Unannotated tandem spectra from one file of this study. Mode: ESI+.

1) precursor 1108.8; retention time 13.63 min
892.8 9
992.5 16
994.0 10
1039.8 13
1040.8 10
1058.6 9
1061.8 16
1063.0 9
1065.8 11
1073.4 45
1074.2 27
1074.9 10
1075.5 100
1076.2 50
1077.0 12
1084.5 48
1085.1 21
1085.6 9
1086.1 12
1089.5 42
1090.9 30
1093.6 11

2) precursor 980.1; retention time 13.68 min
895.9 34
896.5 22
910.3 39
910.9 54
911.7 53
912.2 43
932.4 40
933.7 89
937.2 51
938.3 24
944.5 32
946.2 37
947.3 22
955.4 25
956.1 24
956.9 29
960.2 28
960.7 59
961.6 100
962.5 37
963.1 56
963.7 35

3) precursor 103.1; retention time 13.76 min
73.9 4
81.4 25
83.9 12
84.9 4
90.3 100
91.0 9
99.2 9

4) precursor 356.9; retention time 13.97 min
164.9 100
166.0 3
180.9 4
188.7 4
214.0 6
220.2 10
226.2 3
246.1 3
267.1 3
285.9 6
288.1 20
289.0 21
290.0 9
296.6 4
312.0 5
313.0 3
314.2 4
326.9 6
328.0 3
337.9 58
339.1 26
340.0 9

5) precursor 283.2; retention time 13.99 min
141.9 2
149.0 2
156.1 2
163.1 2
170.0 2
184.1 2
214.0 100
214.9 7
247.2 30
248.1 3
264.1 2
265.1 53
266.1 7

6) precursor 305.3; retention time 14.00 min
106.9 5
140.1 5
142.8 11
147.0 6
176.1 19
178.2 5
191.1 7
212.1 11
214.0 21
215.0 11
228.9 5
235.9 14
236.8 37
238.0 6
245.9 6
258.0 9
259.0 12
260.1 6
277.0 5
286.1 47
287.0 100
288.0 26

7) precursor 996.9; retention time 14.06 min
849.1 29
910.7 41
926.9 85
927.7 27
928.6 44
929.8 30
948.8 77
949.7 48
951.0 32
951.7 44
952.8 38
954.3 71
955.2 43
961.3 45
962.1 73
964.1 76
972.0 54
972.7 100
976.8 61
977.8 89
978.8 76
979.5 37

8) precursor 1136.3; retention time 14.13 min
729.6 5
920.0 19
960.5 5
1029.5 18
1067.0 9
1068.7 10
1088.8 8
1089.8 19
1092.5 15
1094.1 30
1097.3 23
1101.9 10
1102.7 22
1103.4 100
1104.2 51
1105.1 24
1112.5 26
1113.3 9
1115.9 14
1116.9 14
1117.6 17
1118.7 5

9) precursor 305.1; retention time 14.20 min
106.8 4
135.0 4
140.1 5
142.8 7
167.9 4
169.0 8
176.0 21
191.0 4
192.0 4
212.2 10
213.9 11
215.1 5
236.0 15
236.9 32
245.2 5
246.0 6
258.0 6
259.0 9
269.1 4
286.1 30
287.0 100
288.0 21

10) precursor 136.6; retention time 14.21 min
69.9 6
74.0 3
80.8 37
89.0 13
90.0 5
90.8 100
91.8 5
93.9 22
94.9 31
98.0 5
107.1 7
108.0 26
109.0 33
112.9 28
113.5 4
118.0 70
119.0 26
120.0 17
124.2 24
124.9 6
125.5 3
127.1 3

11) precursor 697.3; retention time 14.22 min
424.7 6
492.9 17
549.1 7
550.2 6
559.9 75
560.9 56
570.2 6
581.1 7
611.8 40
612.8 16
627.9 100
628.9 49
629.9 19
649.9 51
650.9 37
653.1 7
662.7 9
664.2 6
673.2 20
677.8 36
679.0 46
680.0 21

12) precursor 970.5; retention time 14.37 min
900.8 79
902.1 100
902.9 34
913.7 20
922.8 28
923.8 43
924.6 39
926.5 25
927.9 23
935.3 40
935.8 28
936.4 31
937.4 28
938.3 23
945.7 41
946.3 64
947.0 35
948.0 21
950.9 94
951.7 61
952.6 68
953.4 52

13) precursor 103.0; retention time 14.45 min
73.9 6
81.4 25
83.8 16
84.8 6
90.3 100
91.0 4
99.1 11

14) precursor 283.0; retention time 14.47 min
128.0 2
135.0 2
141.9 2
149.1 2
151.1 2
156.1 2
163.0 3
170.0 2
184.1 3
198.1 2
212.2 2
214.0 100
214.9 8
247.2 36
248.1 8
264.0 3
265.1 64
266.2 12

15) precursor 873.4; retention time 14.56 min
725.1 17
735.8 29
736.9 16
737.8 30
788.9 21
796.9 16
803.7 45
804.7 78
805.3 28
805.9 54
825.8 38
826.8 61
837.5 16
838.6 25
839.8 21
840.5 28
841.2 20
849.2 60
850.1 34
854.0 84
854.9 100
856.0 75

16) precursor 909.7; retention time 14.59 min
772.8 28
773.8 42
825.0 47
839.9 50
840.9 100
841.8 98
859.1 23
862.3 47
863.1 66
863.8 44
866.1 37
873.9 31
874.5 88
875.9 25
877.2 74
885.5 97
886.6 89
890.0 53
890.7 73
891.4 42
891.9 57
892.7 31

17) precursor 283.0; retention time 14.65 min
163.0 3
177.1 2
184.0 3
198.1 2
213.9 100
214.9 6
247.2 28
248.2 6
264.1 3
265.2 56
266.2 8

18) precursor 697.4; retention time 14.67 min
360.3 10
424.8 13
492.9 16
550.2 8
559.8 63
560.7 100
561.8 32
612.0 21
612.9 12
614.1 8
627.8 87
628.8 66
629.9 36
646.8 9
649.9 48
650.9 56
651.9 22
672.9 13
674.1 13
678.0 22
679.1 44
680.3 24

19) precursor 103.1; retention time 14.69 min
73.8 5
81.4 27
82.1 2
83.8 13
84.8 6
90.3 100
90.9 9
91.4 3
99.2 10

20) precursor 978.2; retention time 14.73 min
875.4 19
908.7 100
909.9 65
910.6 25
911.1 11
917.2 12
930.8 62
931.8 42
932.6 23
933.8 28
942.5 59
944.0 80
944.7 38
945.5 36
953.4 33
954.1 16
954.8 53
955.5 35
958.4 25
959.0 58
959.9 92
960.8 32

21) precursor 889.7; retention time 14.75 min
751.7 23
753.0 37
804.0 35
819.9 51
820.6 93
821.5 46
822.1 34
839.7 20
842.8 85
843.9 76
846.2 24
854.5 98
855.4 21
856.3 37
858.8 20
865.6 71
866.4 52
870.1 69
870.8 100
871.5 52
872.0 38
872.8 57

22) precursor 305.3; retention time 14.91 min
90.9 3
106.9 5
136.1 4
142.8 6
168.8 12
176.0 18
191.0 5
212.1 4
213.2 7
213.9 11
236.1 8
236.9 32
245.1 4
258.1 5
259.0 7
260.0 5
262.1 4
277.1 4
286.0 23
287.0 100
288.0 17
288.9 4

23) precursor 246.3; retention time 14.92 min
90.7 7
108.8 25
119.9 29
140.0 8
146.9 7
148.0 8
155.9 20
158.9 8
170.9 9
175.0 10
176.8 100
181.0 53
185.0 6
199.0 8
200.0 8
201.0 17
202.0 28
217.0 56
218.0 9
227.1 54
228.1 69
229.0 77

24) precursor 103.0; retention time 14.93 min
55.9 2
60.0 2
73.8 7
81.4 21
82.1 3
83.9 21
84.9 7
90.2 100
90.9 12
91.4 5
99.1 9

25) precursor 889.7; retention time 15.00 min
752.0 25
819.7 55
820.2 61
821.1 79
821.9 24
836.5 25
841.8 59
842.8 50
843.8 81
846.1 32
854.0 27
855.0 67
856.0 25
856.7 66
858.4 22
865.4 48
865.9 58
866.7 59
869.9 37
870.8 100
871.8 66
872.5 26

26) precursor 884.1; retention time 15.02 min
810.2 14
815.0 56
815.7 78
816.6 41
823.5 19
837.0 39
837.9 38
838.7 60
839.8 14
841.1 44
848.2 20
849.0 36
850.4 32
851.3 35
852.4 18
853.6 16
860.0 33
861.3 18
861.8 14
864.9 100
865.9 50
866.9 16

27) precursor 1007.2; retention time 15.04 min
663.1 20
921.6 16
937.9 46
938.9 40
939.8 35
941.0 20
950.8 15
959.3 62
960.0 30
961.0 31
964.8 30
971.6 46
972.6 35
973.4 100
974.4 46
982.5 30
983.8 18
987.8 52
988.4 50
989.0 40
989.7 25
990.6 17

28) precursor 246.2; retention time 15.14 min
90.9 6
108.8 22
120.0 17
147.1 7
148.0 4
155.9 11
158.8 7
170.9 9
175.0 5
176.9 100
181.1 37
184.9 5
186.0 5
198.9 6
200.0 5
200.9 8
202.1 21
217.0 35
218.0 6
227.1 49
228.0 42
229.0 38

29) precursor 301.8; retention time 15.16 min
116.1 3
165.9 16
171.0 6
172.1 5
175.0 2
189.0 3
213.0 3
232.8 100
234.1 6
240.3 3
241.1 3
244.4 2
245.0 42
246.0 8
254.9 21
256.0 9
257.0 9
258.0 3
273.0 3
283.0 16
284.1 19
285.1 4

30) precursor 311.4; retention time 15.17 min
140.1 2
164.9 2
174.8 2
226.9 5
242.8 100
275.2 12
276.2 3
293.1 26
294.2 6

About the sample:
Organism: Streptomyces coelicolor
Mass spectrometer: LTQ FT
Study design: Streptomyces coelicolor colonies on agar were analysed by nanoDESI-MS to test the effect of an actinobacterial signaling metabolite (HYM) compared with untreated controls. Colonies were sampled over several days in polar and non-polar modes.
Preparation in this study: nanoDESI-MS directly from colonies on agar; polar and non-polar extraction solvents; LTQ FT instrument.
Time: day 4
Material: colony on agar
Method: nanoDESI-MS polar
Treatment: HYM signaling metabolite
Dataset: Streptomyces coelicolor vs. bacterial signaling molecules
